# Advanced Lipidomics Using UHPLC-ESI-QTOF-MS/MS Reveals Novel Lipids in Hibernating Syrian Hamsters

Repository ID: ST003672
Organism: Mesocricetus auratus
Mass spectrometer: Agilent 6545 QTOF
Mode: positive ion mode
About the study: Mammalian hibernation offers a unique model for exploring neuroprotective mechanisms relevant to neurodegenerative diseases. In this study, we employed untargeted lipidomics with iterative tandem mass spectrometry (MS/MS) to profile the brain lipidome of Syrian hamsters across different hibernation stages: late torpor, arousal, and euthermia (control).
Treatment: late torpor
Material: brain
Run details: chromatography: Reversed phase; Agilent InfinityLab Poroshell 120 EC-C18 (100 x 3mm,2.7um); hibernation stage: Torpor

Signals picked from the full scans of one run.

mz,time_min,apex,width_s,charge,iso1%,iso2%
701.571,11.09,4.4e2,13,-,-,-
1147.325,11.11,2.2e3,8,1,85,62
1146.326,11.11,1.7e3,9,-,-,-
608.609,11.11,1.1e3,19,-,-,-
864.526,11.11,6.2e2,13,-,-,-
269.034,11.11,5.7e2,35,-,-,-
101.060,11.11,5.5e2,48,-,-,-
382.281,11.11,4.6e2,8,-,-,-
768.587,11.12,2.3e3,13,1,63,-
786.680,11.12,1.7e3,8,1,47,-
904.540,11.12,1.3e3,12,1,50,-
361.222,11.12,7.0e2,19,-,-,-
202.180,11.12,6.7e2,26,-,-,-
548.503,11.12,5.2e2,33,-,-,-
461.286,11.14,1.9e3,47,-,-,-
732.551,11.14,1.7e3,15,1,53,-
936.617,11.14,9.4e2,9,1,60,-
1010.485,11.14,8.0e2,13,-,-,-
563.466,11.14,6.0e2,14,-,-,-
393.296,11.14,5.9e2,19,-,-,-
910.602,11.14,5.7e2,5,-,-,-
242.283,11.14,4.8e2,13,-,-,-
809.666,11.14,4.7e2,9,-,-,-
850.592,11.14,4.5e2,9,-,-,-
834.679,11.16,1.6e3,8,1,65,-
828.511,11.16,1.1e3,10,1,49,-
892.653,11.16,8.4e2,8,1,64,-
934.452,11.16,6.7e2,7,-,-,-
454.372,11.16,4.9e2,9,-,-,-
1053.329,11.17,1.8e3,7,1,77,78
1012.303,11.17,1.1e3,8,-,-,-
433.284,11.17,6.1e2,368,-,-,-
131.006,11.17,5.0e2,7,-,-,-
1013.305,11.19,1.2e3,7,1,74,63
824.615,11.19,7.3e2,8,-,-,-
801.620,11.19,7.1e2,17,-,-,-
318.278,11.19,5.2e2,27,-,-,-
521.453,11.19,4.7e2,6,-,-,-
804.658,11.21,2.1e3,18,1,44,-
892.609,11.21,8.7e2,8,-,-,-
169.170,11.21,4.5e2,9,-,-,-
876.614,11.22,3.6e3,8,1,57,20
756.576,11.22,9.2e2,16,-,-,-
805.579,11.22,8.6e2,20,-,-,-
898.598,11.22,8.3e2,6,-,-,-
242.977,11.22,7.2e2,63,-,-,-
400.376,11.22,4.9e2,17,-,-,-
770.570,11.24,3.6e3,9,1,48,-
838.533,11.24,2.6e3,7,1,56,21
610.577,11.24,1.6e3,8,1,42,-
852.570,11.24,9.9e2,6,-,-,-
879.589,11.24,9.4e2,8,-,-,-
920.535,11.24,7.6e2,7,-,-,-
793.559,11.24,5.7e2,6,-,-,-
159.036,11.24,5.3e2,57,-,-,-
345.232,11.24,4.8e2,8,-,-,-
841.649,11.24,4.5e2,10,-,-,-
852.622,11.26,3.5e3,7,1,56,-
592.566,11.26,1.5e3,8,1,43,-
273.185,11.26,6.5e2,25,-,-,-
221.117,11.26,6.3e2,96,-,-,-
477.311,11.26,5.6e2,67,-,-,-
361.366,11.26,4.8e2,9,-,-,-
443.345,11.27,1.1e3,61,-,-,-
462.290,11.27,7.2e2,27,-,-,-
828.623,11.27,6.9e2,6,-,-,-
383.271,11.27,5.6e2,7,-,-,-
392.354,11.27,5.0e2,12,-,-,-
459.324,11.27,4.8e2,11,-,-,-
684.556,11.29,3.2e3,8,1,55,19
725.583,11.29,3.1e3,7,1,61,-
902.628,11.29,1.8e3,8,1,72,-
960.469,11.29,1.3e3,10,1,54,-
666.638,11.29,1.3e3,15,1,59,-
758.567,11.29,9.9e2,11,-,-,-
705.486,11.29,9.4e2,4,-,-,-
896.686,11.29,9.3e2,6,1,76,-
637.593,11.29,7.9e2,5,-,-,-
952.523,11.29,7.8e2,6,-,-,-
743.614,11.29,7.0e2,13,-,-,-
818.636,11.29,5.5e2,6,-,-,-
639.613,11.29,5.3e2,12,-,-,-
344.298,11.29,5.0e2,12,-,-,-
689.512,11.31,2.7e3,9,1,44,-
437.352,11.31,2.4e3,8,-,-,-
415.274,11.31,1.3e3,10,-,-,-
618.572,11.31,1.1e3,13,1,55,-
636.591,11.31,1.1e3,6,-,-,-
857.501,11.31,1.1e3,9,-,-,-
870.518,11.31,1.0e3,11,-,-,-
842.602,11.31,9.9e2,15,-,-,-
830.482,11.31,7.2e2,4,-,-,-
766.517,11.31,7.1e2,6,-,-,-
918.624,11.31,6.9e2,5,-,-,-
797.658,11.31,6.1e2,8,-,-,-
936.529,11.31,5.7e2,8,-,-,-
528.435,11.31,5.5e2,30,-,-,-
374.327,11.31,5.3e2,10,-,-,-
386.381,11.31,5.2e2,36,-,-,-
783.645,11.32,2.3e3,7,1,46,-
1480.105,11.32,1.0e3,4,1,93,-
726.541,11.32,7.7e2,9,-,-,-
466.369,11.32,7.4e2,37,-,-,-
484.412,11.32,6.0e2,31,-,-,-
591.464,11.32,4.9e2,11,-,-,-
854.525,11.34,2.6e3,10,1,67,-
814.514,11.34,1.2e3,8,1,57,-
881.506,11.34,1.1e3,6,-,-,-
894.519,11.34,1.0e3,7,1,69,-
790.513,11.34,8.8e2,5,-,-,-
584.525,11.34,8.6e2,10,-,-,-
333.299,11.34,6.9e2,38,-,-,-
279.159,11.34,6.7e2,66,-,-,-
549.489,11.34,6.6e2,9,-,-,-
804.577,11.34,6.2e2,18,-,-,-
904.523,11.34,5.7e2,5,-,-,-
559.391,11.34,5.0e2,15,-,-,-
670.536,11.36,3.5e3,6,1,36,-
878.525,11.36,3.4e3,7,1,57,28
725.677,11.36,1.8e3,6,1,52,-
782.572,11.36,1.5e3,6,1,58,-
984.470,11.36,1.4e3,7,1,60,-
711.660,11.36,1.3e3,5,1,50,-
611.606,11.36,9.2e2,5,-,-,-
639.632,11.36,8.9e2,4,-,-,-
695.701,11.36,8.4e2,4,-,-,-
976.523,11.36,7.8e2,6,-,-,-
739.692,11.36,7.6e2,5,-,-,-
692.517,11.36,7.5e2,5,-,-,-
692.666,11.36,7.0e2,4,-,-,-
532.530,11.36,6.7e2,12,-,-,-
673.519,11.36,6.1e2,6,-,-,-
686.533,11.37,1.3e3,5,-,-,-
610.515,11.37,1.1e3,5,-,-,-
776.479,11.37,6.6e2,5,-,-,-
646.492,11.37,6.5e2,8,-,-,-
1205.037,11.39,1.4e3,4,1,80,-
162.113,11.39,5.9e2,8,-,-,-
617.514,11.41,2.2e3,6,-,-,-
313.274,11.41,1.6e3,6,-,-,-
599.502,11.41,1.5e3,8,-,-,-
285.334,11.41,8.9e2,51,-,-,-
190.941,11.41,8.6e2,7,-,-,-
788.557,11.41,6.0e2,4,-,-,-
488.395,11.41,5.7e2,9,-,-,-
378.332,11.41,5.4e2,7,-,-,-
385.179,11.42,6.7e2,37,-,-,-
381.340,11.42,6.0e2,30,-,-,-
870.670,11.42,5.8e2,4,-,-,-
551.632,11.42,5.5e2,6,-,-,-
497.425,11.44,1.5e3,142,-,-,-
453.398,11.44,1.5e3,77,-,-,-
930.541,11.44,1.1e3,4,-,-,-
948.588,11.44,1.1e3,5,-,-,-
597.575,11.44,7.7e2,8,-,-,-
169.133,11.44,6.6e2,9,-,-,-
241.040,11.44,6.1e2,10,-,-,-
631.575,11.44,5.4e2,5,-,-,-
816.692,11.46,3.6e3,9,1,58,26
869.561,11.46,2.2e3,12,-,-,-
842.544,11.46,1.5e3,8,-,-,-
785.085,11.46,1.2e3,4,-,-,-
972.531,11.46,1.1e3,5,-,-,-
940.611,11.46,9.7e2,4,-,-,-
964.582,11.46,9.0e2,5,-,-,-
689.525,11.46,7.9e2,14,-,-,-
844.542,11.46,6.7e2,4,-,-,-
552.553,11.46,5.4e2,10,-,-,-
860.615,11.47,2.4e3,7,1,57,102
609.593,11.47,2.0e3,9,1,49,-
104.107,11.47,1.5e3,27,-,-,-
805.590,11.47,7.0e2,7,-,-,-
457.289,11.47,6.7e2,9,-,-,-
812.541,11.47,6.7e2,9,-,-,-
269.035,11.47,5.9e2,8,-,-,-
388.394,11.49,2.9e3,421,-,-,-
928.645,11.49,1.1e3,4,-,-,-
228.196,11.49,1.1e3,20,-,-,-
427.388,11.49,9.7e2,35,-,-,-
652.411,11.49,5.7e2,9,-,-,-
738.624,11.51,2.9e3,5,-,-,-
643.529,11.51,1.6e3,5,-,-,-
625.518,11.51,1.2e3,6,-,-,-
401.348,11.51,1.1e3,57,-,-,-
336.311,11.51,7.8e2,44,-,-,-
865.647,11.51,7.2e2,6,-,-,-
794.592,11.52,2.3e3,6,1,54,-
792.553,11.52,1.7e3,6,-,-,-
341.397,11.52,8.0e2,14,-,-,-
627.531,11.52,6.1e2,8,-,-,-
742.537,11.54,1.8e3,5,-,-,-
767.578,11.54,1.6e3,6,-,-,-
998.546,11.54,1.4e3,7,1,73,-
956.557,11.54,1.3e3,8,1,68,-
850.592,11.54,9.1e2,5,-,-,-
868.558,11.56,3.1e3,7,-,-,-
1576.223,11.56,2.7e3,5,1,105,-
852.587,11.56,2.3e3,8,1,48,34
610.542,11.56,1.9e3,9,-,-,-
918.598,11.56,1.9e3,6,1,60,-
